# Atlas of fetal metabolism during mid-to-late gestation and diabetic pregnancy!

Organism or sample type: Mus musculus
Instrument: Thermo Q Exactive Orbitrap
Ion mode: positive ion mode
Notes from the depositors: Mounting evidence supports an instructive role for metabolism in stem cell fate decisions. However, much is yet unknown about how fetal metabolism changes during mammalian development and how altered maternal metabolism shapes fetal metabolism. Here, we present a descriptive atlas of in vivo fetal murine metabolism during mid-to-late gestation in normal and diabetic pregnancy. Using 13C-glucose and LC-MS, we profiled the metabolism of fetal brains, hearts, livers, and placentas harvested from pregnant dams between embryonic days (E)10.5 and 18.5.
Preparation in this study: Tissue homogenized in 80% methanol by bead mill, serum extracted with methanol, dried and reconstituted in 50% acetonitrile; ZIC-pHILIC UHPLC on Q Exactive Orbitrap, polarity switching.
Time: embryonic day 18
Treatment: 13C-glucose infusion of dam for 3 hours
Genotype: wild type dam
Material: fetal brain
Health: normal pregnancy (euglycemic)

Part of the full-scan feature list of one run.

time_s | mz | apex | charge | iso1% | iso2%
690 | 231.143 | 5.8e3 | - | - | -
690 | 221.073 | 4.9e3 | - | - | -
693 | 341.002 | 8.4e4 | - | - | -
693 | 358.028 | 7.1e4 | - | - | -
693 | 362.983 | 4.5e4 | - | - | -
693 | 406.144 | 1.5e4 | - | - | -
693 | 185.990 | 1.0e4 | - | - | -
693 | 625.003 | 8.8e3 | - | - | -
693 | 288.252 | 6.2e3 | - | - | -
693 | 215.076 | 5.9e3 | - | - | -
693 | 204.159 | 5.5e3 | - | - | -
697 | 357.248 | 1.3e5 | 1 | 17 | -
697 | 598.065 | 6.7e4 | 1 | 28 | -
697 | 603.022 | 2.5e4 | - | - | -
697 | 220.924 | 1.9e4 | - | - | -
697 | 405.008 | 1.6e4 | - | - | -
697 | 499.078 | 1.4e4 | - | - | -
697 | 422.034 | 9.2e3 | - | - | -
697 | 154.990 | 9.0e3 | - | - | -
697 | 229.198 | 7.9e3 | - | - | -
697 | 183.974 | 7.1e3 | - | - | -
697 | 218.149 | 6.7e3 | - | - | -
697 | 258.109 | 6.3e3 | - | - | -
697 | 214.179 | 6.1e3 | - | - | -
697 | 239.963 | 5.4e3 | - | - | -
700 | 144.101 | 3.1e4 | - | - | -
700 | 179.128 | 2.3e4 | - | - | -
700 | 161.150 | 1.4e4 | - | - | -
700 | 161.073 | 1.4e4 | - | - | -
704 | 372.214 | 1.0e5 | 1 | 15 | -
704 | 523.996 | 8.3e4 | 1 | 11 | -
704 | 183.110 | 5.3e4 | - | - | -
704 | 212.126 | 3.9e4 | - | - | -
704 | 212.011 | 3.9e4 | - | - | -
704 | 563.975 | 2.2e4 | - | - | -
704 | 205.092 | 2.0e4 | - | - | -
704 | 217.949 | 2.0e4 | - | - | -
704 | 162.125 | 1.7e4 | - | - | -
704 | 562.991 | 1.5e4 | - | - | -
704 | 281.086 | 9.4e3 | - | - | -
704 | 205.118 | 8.6e3 | - | - | -
704 | 165.070 | 8.5e3 | - | - | -
704 | 116.107 | 8.4e3 | - | - | -
704 | 129.091 | 6.0e3 | - | - | -
704 | 216.159 | 5.9e3 | - | - | -
707 | 188.139 | 2.1e4 | - | - | -
707 | 161.121 | 1.5e4 | - | - | -
707 | 545.977 | 1.5e4 | - | - | -
707 | 586.991 | 1.4e4 | - | - | -
707 | 164.128 | 1.3e4 | - | - | -
707 | 243.157 | 1.2e4 | - | - | -
707 | 171.185 | 1.1e4 | - | - | -
707 | 156.990 | 9.5e3 | - | - | -
707 | 581.002 | 9.5e3 | - | - | -
707 | 223.089 | 9.2e3 | - | - | -
707 | 585.957 | 8.7e3 | - | - | -
711 | 223.953 | 2.1e4 | - | - | -
711 | 354.034 | 1.4e4 | - | - | -
711 | 239.931 | 1.1e4 | - | - | -
711 | 219.982 | 1.1e4 | - | - | -
711 | 254.160 | 1.0e4 | - | - | -
711 | 96.957 | 7.6e3 | - | - | -
711 | 166.974 | 7.2e3 | - | - | -
711 | 239.148 | 6.9e3 | - | - | -
711 | 118.072 | 6.5e3 | - | - | -
711 | 104.059 | 6.1e3 | - | - | -
714 | 290.033 | 1.1e4 | - | - | -
714 | 180.903 | 8.6e3 | - | - | -
714 | 319.160 | 8.3e3 | - | - | -
714 | 277.094 | 8.0e3 | - | - | -
717 | 256.058 | 2.5e4 | - | - | -
717 | 168.945 | 1.9e4 | - | - | -
717 | 274.056 | 1.8e4 | - | - | -
717 | 162.928 | 1.5e4 | - | - | -
717 | 160.107 | 1.2e4 | - | - | -
717 | 162.906 | 1.0e4 | - | - | -
717 | 487.211 | 9.3e3 | - | - | -
717 | 297.959 | 8.1e3 | - | - | -
717 | 136.949 | 7.7e3 | - | - | -
717 | 354.022 | 6.3e3 | - | - | -
717 | 266.954 | 6.3e3 | - | - | -
717 | 140.021 | 5.0e3 | - | - | -
721 | 325.159 | 7.0e4 | 1 | 14 | -
721 | 122.006 | 3.4e4 | - | - | -
721 | 261.120 | 3.3e4 | - | - | -
721 | 186.943 | 2.8e4 | - | - | -
721 | 144.927 | 2.4e4 | - | - | -
721 | 201.972 | 1.8e4 | - | - | -
721 | 242.998 | 1.7e4 | - | - | -
721 | 347.140 | 1.6e4 | - | - | -
721 | 197.016 | 1.4e4 | - | - | -
721 | 222.920 | 1.3e4 | - | - | -
721 | 405.198 | 1.0e4 | - | - | -
721 | 197.008 | 9.6e3 | - | - | -
721 | 104.082 | 6.4e3 | - | - | -
725 | 128.953 | 5.3e4 | - | - | -
725 | 120.972 | 2.8e4 | - | - | -
725 | 163.032 | 2.0e4 | - | - | -
725 | 202.921 | 1.7e4 | - | - | -
725 | 203.955 | 1.6e4 | - | - | -
